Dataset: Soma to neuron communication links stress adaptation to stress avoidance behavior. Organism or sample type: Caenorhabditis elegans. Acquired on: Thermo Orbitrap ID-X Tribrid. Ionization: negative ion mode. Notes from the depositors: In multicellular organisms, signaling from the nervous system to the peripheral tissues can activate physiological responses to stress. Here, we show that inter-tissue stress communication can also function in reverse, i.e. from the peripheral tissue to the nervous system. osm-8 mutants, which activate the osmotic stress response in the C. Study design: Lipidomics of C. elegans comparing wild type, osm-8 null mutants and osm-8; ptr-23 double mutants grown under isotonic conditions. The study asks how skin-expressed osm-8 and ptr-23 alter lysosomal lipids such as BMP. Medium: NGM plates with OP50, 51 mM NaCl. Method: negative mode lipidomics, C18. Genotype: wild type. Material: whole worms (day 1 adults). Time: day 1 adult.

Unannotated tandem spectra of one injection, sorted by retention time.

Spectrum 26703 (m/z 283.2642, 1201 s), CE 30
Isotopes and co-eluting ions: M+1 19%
strong (>30%): 283.2643
weak (<5%): 283.1979 283.3470

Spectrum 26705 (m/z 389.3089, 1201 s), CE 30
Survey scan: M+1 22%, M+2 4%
strong (>30%): 59.0138

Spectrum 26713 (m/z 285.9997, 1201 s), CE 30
strong (>30%): 59.0138
medium (5-30%): 75.9154 190.0895 225.9794

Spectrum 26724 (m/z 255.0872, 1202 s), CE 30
strong (>30%): 255.2327
medium (5-30%): 255.1994
weak (<5%): 255.1236 255.1626

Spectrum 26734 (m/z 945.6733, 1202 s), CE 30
strong (>30%): 117.8429 185.2364 232.9245 743.6676

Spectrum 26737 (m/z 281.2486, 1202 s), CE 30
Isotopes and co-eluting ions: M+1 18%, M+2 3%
strong (>30%): 281.2486
weak (<5%): 281.1832 281.3119 281.3303

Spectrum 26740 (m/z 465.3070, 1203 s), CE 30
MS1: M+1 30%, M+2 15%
strong (>30%): 59.0138 405.2871
medium (5-30%): 61.9885
weak (<5%): 329.1278

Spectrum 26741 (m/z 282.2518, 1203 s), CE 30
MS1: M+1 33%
strong (>30%): 282.2524
medium (5-30%): 53.9291 102.8682 201.0238 213.9617 247.8662

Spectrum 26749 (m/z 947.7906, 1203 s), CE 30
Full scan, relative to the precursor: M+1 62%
strong (>30%): 268.1468 380.4032 789.9316 841.9260

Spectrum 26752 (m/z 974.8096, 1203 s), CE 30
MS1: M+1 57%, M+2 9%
strong (>30%): 241.0040 267.9352 410.3125 721.4936

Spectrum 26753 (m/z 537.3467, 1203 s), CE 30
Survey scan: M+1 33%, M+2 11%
strong (>30%): 59.0138 131.0220 296.7748 477.3247 534.8368
medium (5-30%): 412.4662

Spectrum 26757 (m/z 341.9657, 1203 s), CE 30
strong (>30%): 112.9855
medium (5-30%): 59.0138 68.9955 141.8945 176.0444

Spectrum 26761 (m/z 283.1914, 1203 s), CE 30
strong (>30%): 283.2643
weak (<5%): 283.1987

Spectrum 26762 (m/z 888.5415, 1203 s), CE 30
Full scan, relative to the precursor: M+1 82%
strong (>30%): 168.5651 193.8605

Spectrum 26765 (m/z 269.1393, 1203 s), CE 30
strong (>30%): 143.0723

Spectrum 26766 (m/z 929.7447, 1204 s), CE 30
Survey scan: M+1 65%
strong (>30%): 116.1073 306.2657 453.3172 480.1719 503.2168 592.8959

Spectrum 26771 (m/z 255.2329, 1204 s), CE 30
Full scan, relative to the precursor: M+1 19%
strong (>30%): 255.2327
weak (<5%): 87.0086

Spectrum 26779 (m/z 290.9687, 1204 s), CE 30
strong (>30%): 61.9883
medium (5-30%): 59.0139
weak (<5%): 64.5875 94.1522 257.9004

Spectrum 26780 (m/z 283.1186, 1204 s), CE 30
strong (>30%): 283.2643
weak (<5%): 282.2537 283.1986

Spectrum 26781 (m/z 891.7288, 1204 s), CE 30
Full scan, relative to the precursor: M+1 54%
strong (>30%): 106.7488 118.3708 268.9955 310.3015 422.4804

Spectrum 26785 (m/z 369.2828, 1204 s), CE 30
strong (>30%): 369.2854
medium (5-30%): 99.0091 129.0972 141.0174 316.1439 320.2567 359.4192

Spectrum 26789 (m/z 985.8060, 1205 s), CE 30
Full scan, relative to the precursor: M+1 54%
strong (>30%): 269.2487 270.2518
medium (5-30%): 229.9533 235.1445 462.2474 491.5946 493.0692 497.5384 985.8047

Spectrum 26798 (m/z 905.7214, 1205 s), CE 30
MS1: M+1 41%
strong (>30%): 267.2313 279.2343 281.2495
medium (5-30%): 190.2387 279.1975

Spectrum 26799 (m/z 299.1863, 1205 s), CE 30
strong (>30%): 59.0138 217.0038 299.1895
medium (5-30%): 87.0093

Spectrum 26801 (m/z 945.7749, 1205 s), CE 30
strong (>30%): 118.7772 120.5283 150.9878 194.1831 320.6186 377.8721

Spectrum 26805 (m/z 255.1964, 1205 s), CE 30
strong (>30%): 255.1991
medium (5-30%): 173.0452

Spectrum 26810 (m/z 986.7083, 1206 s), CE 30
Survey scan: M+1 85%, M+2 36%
strong (>30%): 269.2497 270.2524
medium (5-30%): 305.8804 939.0154

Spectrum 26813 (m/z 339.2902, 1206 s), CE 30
strong (>30%): 339.2901
medium (5-30%): 106.0007

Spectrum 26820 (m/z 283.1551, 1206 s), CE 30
strong (>30%): 283.2643
weak (<5%): 283.1984

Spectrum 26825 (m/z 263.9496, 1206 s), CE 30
strong (>30%): 59.0141 65.0509 68.5908 114.4837 115.9960

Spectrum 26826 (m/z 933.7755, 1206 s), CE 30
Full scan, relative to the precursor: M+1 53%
strong (>30%): 126.6295 231.3134 251.1328 341.4185

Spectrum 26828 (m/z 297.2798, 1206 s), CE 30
strong (>30%): 297.2817
medium (5-30%): 121.0301

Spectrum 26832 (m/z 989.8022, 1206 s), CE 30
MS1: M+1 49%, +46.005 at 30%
strong (>30%): 160.7832 551.3459

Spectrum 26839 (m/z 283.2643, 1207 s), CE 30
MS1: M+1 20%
strong (>30%): 283.2644
weak (<5%): 283.1561 283.1981 283.3297 283.3466

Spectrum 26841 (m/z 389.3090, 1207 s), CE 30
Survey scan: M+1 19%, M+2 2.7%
strong (>30%): 59.0138

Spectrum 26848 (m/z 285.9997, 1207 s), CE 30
strong (>30%): 59.0138
medium (5-30%): 117.1364 225.9803

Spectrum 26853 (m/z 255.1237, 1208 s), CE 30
strong (>30%): 255.2328
medium (5-30%): 255.1990
weak (<5%): 255.1611

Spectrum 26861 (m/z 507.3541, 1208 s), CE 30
strong (>30%): 59.0137
medium (5-30%): 120.8725 195.8163 388.4593

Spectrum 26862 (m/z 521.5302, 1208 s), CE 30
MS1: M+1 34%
strong (>30%): 521.5317
medium (5-30%): 61.9883 187.9103 228.1153

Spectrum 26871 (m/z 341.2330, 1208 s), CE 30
strong (>30%): 112.9855
medium (5-30%): 59.0140 68.9957 79.9928 328.3347 341.2323

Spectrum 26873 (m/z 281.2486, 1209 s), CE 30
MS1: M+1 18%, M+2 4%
strong (>30%): 281.2487
weak (<5%): 281.1413 281.1830 281.3126 281.3299

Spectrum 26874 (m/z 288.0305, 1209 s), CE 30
strong (>30%): 59.0138
medium (5-30%): 203.9731 227.9732
weak (<5%): 185.9625

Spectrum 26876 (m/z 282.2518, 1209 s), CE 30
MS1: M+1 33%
strong (>30%): 282.2522
medium (5-30%): 75.9008 77.0984 213.8644

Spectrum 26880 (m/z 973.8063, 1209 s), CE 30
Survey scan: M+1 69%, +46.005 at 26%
strong (>30%): 116.2113 240.8097 290.6157 326.4225 336.1116 343.5664

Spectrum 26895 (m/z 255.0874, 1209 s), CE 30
strong (>30%): 255.2328
medium (5-30%): 255.1989
weak (<5%): 255.1612 255.2588

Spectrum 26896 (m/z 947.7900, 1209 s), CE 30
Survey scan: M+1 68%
strong (>30%): 106.0661 158.1909 295.2639 693.7133 820.3970

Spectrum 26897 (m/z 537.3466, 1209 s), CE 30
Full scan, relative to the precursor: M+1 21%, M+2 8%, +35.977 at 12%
strong (>30%): 59.0140 477.3268
medium (5-30%): 61.9881 70.9920 504.6720

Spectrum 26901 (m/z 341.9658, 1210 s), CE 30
strong (>30%): 112.9856
medium (5-30%): 58.0689 59.0140 68.9959 87.0155 259.2780 321.7585 339.0613

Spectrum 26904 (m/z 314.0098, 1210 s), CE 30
strong (>30%): 91.0218
medium (5-30%): 59.0139 71.0191 237.8269

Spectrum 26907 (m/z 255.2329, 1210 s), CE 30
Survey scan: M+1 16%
strong (>30%): 255.2328
weak (<5%): 173.0450

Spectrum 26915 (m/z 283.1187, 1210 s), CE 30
strong (>30%): 283.2643
weak (<5%): 282.2522 283.1975

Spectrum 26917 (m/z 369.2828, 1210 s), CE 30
strong (>30%): 59.0139 369.2841
medium (5-30%): 61.9880 84.9465 99.0082 324.1174

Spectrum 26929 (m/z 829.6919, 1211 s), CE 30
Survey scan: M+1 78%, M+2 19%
strong (>30%): 267.2341 281.2502 295.2664
medium (5-30%): 206.8406 415.7731

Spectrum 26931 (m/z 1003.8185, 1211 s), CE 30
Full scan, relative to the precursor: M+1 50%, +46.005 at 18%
strong (>30%): 213.1221 291.9871 494.5192 945.4770 950.6473 972.5938

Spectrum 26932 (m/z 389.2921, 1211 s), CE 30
strong (>30%): 59.0138

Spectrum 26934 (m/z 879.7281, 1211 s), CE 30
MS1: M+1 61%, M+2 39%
strong (>30%): 96.0215 108.9141 135.0562 264.7818 544.6808 685.1318

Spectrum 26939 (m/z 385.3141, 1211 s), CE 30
strong (>30%): 59.0140 84.1081 98.1357 239.2413 369.2836
medium (5-30%): 65.9278 264.9367

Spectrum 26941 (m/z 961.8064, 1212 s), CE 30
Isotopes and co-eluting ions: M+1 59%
strong (>30%): 267.2342 281.2500 283.2651 295.2634
medium (5-30%): 213.2197 220.2040 531.5995 599.0254 602.1841 764.2526

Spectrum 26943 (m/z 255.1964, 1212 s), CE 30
strong (>30%): 255.2329
medium (5-30%): 255.1993
weak (<5%): 255.1242 255.1613

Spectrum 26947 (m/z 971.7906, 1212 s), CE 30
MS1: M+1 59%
strong (>30%): 144.9560 168.9706 213.1187 834.3289 887.9259

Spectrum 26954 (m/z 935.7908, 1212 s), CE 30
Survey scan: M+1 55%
strong (>30%): 375.0623 474.5007

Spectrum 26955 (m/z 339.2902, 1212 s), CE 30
strong (>30%): 339.2880
medium (5-30%): 60.0300 199.0552

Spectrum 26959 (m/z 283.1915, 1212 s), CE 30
strong (>30%): 283.2644
weak (<5%): 283.1989 283.3467

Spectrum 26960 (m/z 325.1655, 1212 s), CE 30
strong (>30%): 91.9138 115.0476 149.8755 225.1490 325.1690

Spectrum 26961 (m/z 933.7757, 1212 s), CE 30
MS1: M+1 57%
strong (>30%): 179.1612 185.8021 267.2349 740.8138

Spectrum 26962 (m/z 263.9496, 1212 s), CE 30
strong (>30%): 56.2579 61.8626 64.3271 89.7216 90.4692 178.7972 242.6613

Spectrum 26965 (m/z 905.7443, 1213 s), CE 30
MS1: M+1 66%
strong (>30%): 98.4199 124.4361 135.8873 172.7674 307.0563 345.6135

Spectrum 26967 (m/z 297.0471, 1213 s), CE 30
strong (>30%): 121.0296 194.9281

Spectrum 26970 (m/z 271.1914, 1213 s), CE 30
strong (>30%): 59.0140 271.1921

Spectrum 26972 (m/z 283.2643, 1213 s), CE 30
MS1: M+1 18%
strong (>30%): 283.2643
weak (<5%): 283.1978 283.3297 283.3466

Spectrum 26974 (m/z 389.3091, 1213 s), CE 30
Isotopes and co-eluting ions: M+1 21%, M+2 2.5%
strong (>30%): 59.0138

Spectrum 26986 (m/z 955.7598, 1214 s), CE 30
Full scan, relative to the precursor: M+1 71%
strong (>30%): 241.2177
medium (5-30%): 153.9273 242.2209 558.4453 622.5083 740.5792 940.0879

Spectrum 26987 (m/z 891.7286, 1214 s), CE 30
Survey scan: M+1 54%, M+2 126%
strong (>30%): 102.3745 297.1516 554.6420 813.5732

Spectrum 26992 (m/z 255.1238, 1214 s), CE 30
strong (>30%): 255.2329
medium (5-30%): 255.1995
weak (<5%): 255.1232
